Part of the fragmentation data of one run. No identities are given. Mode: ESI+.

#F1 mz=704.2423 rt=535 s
strong (>30%): 380.245 409.271 409.771 415.941 435.286 438.290 467.305 496.329 525.350 612.412

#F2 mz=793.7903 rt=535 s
strong (>30%): 793.791
medium (5-30%): 790.541
weak (<5%): 583.390 612.411 641.937 771.781 790.030 790.286 790.794 791.039

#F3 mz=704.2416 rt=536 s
strong (>30%): 380.244 409.269 435.287 467.311 493.329 496.331 525.350 554.372 583.395 612.418

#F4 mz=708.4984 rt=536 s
strong (>30%): 409.269 438.288 467.310 496.329 525.350 554.374 705.986 706.232 706.486 706.737

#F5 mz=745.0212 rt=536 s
strong (>30%): 709.736 709.987 742.506 742.759 743.006 743.259 743.507
medium (5-30%): 438.289 467.310 641.432

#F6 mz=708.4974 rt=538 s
strong (>30%): 409.265 438.290 467.308 525.349 554.376 612.412 705.981 706.231 706.480 706.732

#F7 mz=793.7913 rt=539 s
strong (>30%): 793.793
weak (<5%): 233.175 380.245 467.308 496.334 746.257 790.290 790.544 790.782 791.041

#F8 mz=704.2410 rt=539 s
strong (>30%): 380.246 409.270 415.939 435.289 438.289 467.307 496.333 525.355 583.392 612.415

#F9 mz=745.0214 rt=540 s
strong (>30%): 742.506 742.757 743.007 743.255 743.508
medium (5-30%): 380.248 438.289 709.480 709.732 724.502

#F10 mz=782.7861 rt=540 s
strong (>30%): 782.786
weak (<5%): 496.327 746.262 768.274 779.026 779.281 779.534 779.783 780.031 780.292

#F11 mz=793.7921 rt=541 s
strong (>30%): 793.793
weak (<5%): 99.082 467.313 554.372 606.401 790.042 790.287 790.537 790.795 791.031

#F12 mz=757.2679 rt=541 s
strong (>30%): 757.269
medium (5-30%): 753.766 754.019 754.266
weak (<5%): 409.267 467.309 525.351 735.256 735.504 735.764

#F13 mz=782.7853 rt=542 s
strong (>30%): 782.785
medium (5-30%): 779.531
weak (<5%): 438.288 496.330 612.416 746.261 779.031 779.281 779.783 780.037

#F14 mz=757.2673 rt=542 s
strong (>30%): 757.267
medium (5-30%): 175.134 753.760 754.010 754.269
weak (<5%): 117.091 583.393 735.253 735.500 754.518

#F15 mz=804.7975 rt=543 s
strong (>30%): 804.799
medium (5-30%): 496.329 772.025 782.788 801.290 801.544 801.797 803.231
weak (<5%): 157.124 771.783

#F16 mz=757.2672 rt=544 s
strong (>30%): 757.267
medium (5-30%): 754.013 754.266
weak (<5%): 117.091 409.263 467.307 496.330 554.374 742.504 753.761

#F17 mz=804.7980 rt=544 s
strong (>30%): 804.800
medium (5-30%): 583.398 782.530 801.294 801.547 801.794
weak (<5%): 771.775 782.781 783.044 801.036

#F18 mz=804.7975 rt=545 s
strong (>30%): 804.797
medium (5-30%): 801.294 801.549 803.221
weak (<5%): 175.133 782.788 783.286 793.790 801.793 802.048

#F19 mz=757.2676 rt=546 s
strong (>30%): 757.268
medium (5-30%): 753.759 754.011 754.268
weak (<5%): 117.090 438.288 496.332 583.393 743.002 754.511

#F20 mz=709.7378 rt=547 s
strong (>30%): 709.738
weak (<5%): 467.309 554.374 583.395 641.435 706.236 706.485 706.739 706.874 707.479

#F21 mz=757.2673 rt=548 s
strong (>30%): 757.269
medium (5-30%): 746.257 753.762 754.267
weak (<5%): 186.126 709.735 735.250 735.498 746.505 754.018

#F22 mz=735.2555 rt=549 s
strong (>30%): 735.255
weak (<5%): 720.487 720.747 720.996 731.501 731.752 732.002 732.256 732.504 733.494

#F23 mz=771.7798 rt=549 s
strong (>30%): 771.778
medium (5-30%): 768.277 768.525 768.778 769.028
weak (<5%): 735.254 757.269 757.519 757.770 769.277

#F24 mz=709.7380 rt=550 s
strong (>30%): 709.738
weak (<5%): 641.435 695.474 706.235 706.486 706.673 706.729 706.873 707.075 707.271

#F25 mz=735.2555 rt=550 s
strong (>30%): 735.255
weak (<5%): 720.492 720.742 720.992 721.246 731.753 732.002 732.254 732.502 733.493

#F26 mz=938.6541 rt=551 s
strong (>30%): 938.655
weak (<5%): 99.082 117.091 409.267 467.306 496.333 554.370 583.393 612.409 919.307

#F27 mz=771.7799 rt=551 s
strong (>30%): 771.779
medium (5-30%): 757.518 768.277 768.525 768.778
weak (<5%): 226.952 735.257 757.015 757.270 769.274

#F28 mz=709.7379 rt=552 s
strong (>30%): 709.738
weak (<5%): 695.230 695.475 706.233 706.484 706.733 706.873 707.075 707.270 707.479

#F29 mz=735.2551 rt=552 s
strong (>30%): 735.255
weak (<5%): 226.950 720.497 720.745 721.000 721.245 731.758 732.001 732.253 732.498

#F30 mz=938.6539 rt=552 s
strong (>30%): 938.654
medium (5-30%): 226.951
weak (<5%): 115.074 158.963 175.135 362.927 438.288 914.625 918.964 919.307

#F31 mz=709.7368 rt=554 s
strong (>30%): 709.738
weak (<5%): 226.951 694.982 695.227 695.473 706.232 706.483 706.872 707.079 707.275

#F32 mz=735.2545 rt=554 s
strong (>30%): 735.255
medium (5-30%): 226.952 362.927 430.915 720.745 720.992
weak (<5%): 720.492 731.755 731.996 732.248

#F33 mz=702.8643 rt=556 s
strong (>30%): 226.953
medium (5-30%): 90.977 158.965 294.939 362.925 430.915

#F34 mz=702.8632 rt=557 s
strong (>30%): 158.964 226.952
medium (5-30%): 294.940 362.926 430.913 435.292 467.814 525.343 641.439
weak (<5%): 90.977

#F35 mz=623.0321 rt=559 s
strong (>30%): 477.991 540.006 623.031
medium (5-30%): 351.959 393.972 413.977 415.973 455.985 475.992 558.017

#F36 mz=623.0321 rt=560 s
strong (>30%): 477.989 540.006 623.032
medium (5-30%): 393.970 413.976 415.973 455.987 475.995 541.010 558.017

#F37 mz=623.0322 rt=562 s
strong (>30%): 477.989 540.006 558.017 623.033
medium (5-30%): 393.969 413.977 415.971 455.987 475.995 541.008

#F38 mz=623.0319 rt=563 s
strong (>30%): 477.989 540.006 623.032
medium (5-30%): 393.969 413.977 415.973 455.988 475.993 541.008 558.016

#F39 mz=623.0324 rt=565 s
strong (>30%): 477.990 540.006 623.033
medium (5-30%): 393.971 413.976 415.973 455.987 475.995 541.008 558.015

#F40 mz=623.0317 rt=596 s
strong (>30%): 477.989 540.006 623.033
medium (5-30%): 393.970 413.977 415.973 455.987 475.992 541.009 558.017

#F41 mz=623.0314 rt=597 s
strong (>30%): 477.989 540.005 623.033
medium (5-30%): 393.971 413.976 415.972 455.985 475.994 541.009 558.016

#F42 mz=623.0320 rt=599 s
strong (>30%): 540.005 623.032
medium (5-30%): 393.971 413.976 415.971 455.987 475.993 477.989 541.008 558.016

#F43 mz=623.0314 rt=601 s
strong (>30%): 477.988 540.005 623.031
medium (5-30%): 393.969 413.976 415.971 455.987 475.993 541.009 558.015

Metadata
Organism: Escherichia coli
MS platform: impact HD
Preparation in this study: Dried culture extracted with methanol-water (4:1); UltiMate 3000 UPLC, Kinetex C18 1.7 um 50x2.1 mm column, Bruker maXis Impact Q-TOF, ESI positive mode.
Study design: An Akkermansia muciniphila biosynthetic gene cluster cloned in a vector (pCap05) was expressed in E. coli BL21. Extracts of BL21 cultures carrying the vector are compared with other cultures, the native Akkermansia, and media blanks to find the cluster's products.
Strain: BL21
Genotype: carries pCap05 vector with Akkermansia BGC
Extract: methanol-water (4:1)
Dataset: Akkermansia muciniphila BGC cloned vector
